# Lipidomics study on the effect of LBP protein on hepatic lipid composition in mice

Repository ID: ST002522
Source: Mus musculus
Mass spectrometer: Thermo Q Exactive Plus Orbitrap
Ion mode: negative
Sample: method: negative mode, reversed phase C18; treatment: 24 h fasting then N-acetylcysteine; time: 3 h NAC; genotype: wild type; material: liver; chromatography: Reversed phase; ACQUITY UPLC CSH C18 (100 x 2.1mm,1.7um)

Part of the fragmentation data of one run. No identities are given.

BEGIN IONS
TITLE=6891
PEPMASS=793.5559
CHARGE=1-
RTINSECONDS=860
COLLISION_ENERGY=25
87.924 12
103.048 11
103.919 35
110.939 10
115.920 18
130.936 10
143.070 12
159.933 9
185.948 12
301.236 24
304.992 9
379.793 10
401.951 10
509.317 29
549.464 10
653.525 12
703.545 10
733.534 13
747.551 61
793.549 100
END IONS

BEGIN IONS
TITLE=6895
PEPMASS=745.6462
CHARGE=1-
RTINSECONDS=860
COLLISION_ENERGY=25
96.008 100
118.984 13
171.143 17
301.235 47
420.845 16
END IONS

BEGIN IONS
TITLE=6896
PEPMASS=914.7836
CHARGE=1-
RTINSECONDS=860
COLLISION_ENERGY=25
265.148 100
301.226 6
END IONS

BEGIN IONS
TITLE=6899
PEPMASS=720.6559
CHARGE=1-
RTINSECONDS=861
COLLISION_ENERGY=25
88.041 4
95.062 5
129.881 4
301.225 16
674.637 100
END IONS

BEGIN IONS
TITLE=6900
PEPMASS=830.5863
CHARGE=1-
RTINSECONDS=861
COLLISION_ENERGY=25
180.033 25
181.052 11
239.994 6
245.110 7
255.233 12
279.232 100
281.248 16
283.263 29
301.207 13
327.233 12
473.343 8
532.823 7
762.515 11
770.568 60
END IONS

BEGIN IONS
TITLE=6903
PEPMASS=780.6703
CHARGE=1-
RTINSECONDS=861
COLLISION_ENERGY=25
103.039 57
131.034 74
131.070 21
192.228 20
301.235 100
END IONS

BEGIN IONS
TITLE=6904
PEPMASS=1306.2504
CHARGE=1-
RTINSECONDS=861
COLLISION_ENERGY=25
94.049 2
110.937 2
145.139 3
150.022 2
150.189 2
153.898 2
301.238 2
674.629 9
1306.254 100
END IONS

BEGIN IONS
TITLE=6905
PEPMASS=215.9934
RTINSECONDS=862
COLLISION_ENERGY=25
144.008 2
215.993 100
END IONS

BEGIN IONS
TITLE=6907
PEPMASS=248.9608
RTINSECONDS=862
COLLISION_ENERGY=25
112.985 100
END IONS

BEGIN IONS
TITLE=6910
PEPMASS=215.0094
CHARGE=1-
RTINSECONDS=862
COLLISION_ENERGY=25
214.960 1
215.009 100
215.048 1
215.057 1
215.128 1
END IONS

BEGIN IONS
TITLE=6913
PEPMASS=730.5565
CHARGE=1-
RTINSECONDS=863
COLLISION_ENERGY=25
78.918 12
80.916 100
301.201 4
END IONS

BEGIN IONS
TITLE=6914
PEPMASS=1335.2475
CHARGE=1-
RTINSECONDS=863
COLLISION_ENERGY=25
110.938 42
164.811 41
199.890 39
301.236 100
567.507 42
718.100 47
1330.325 42
END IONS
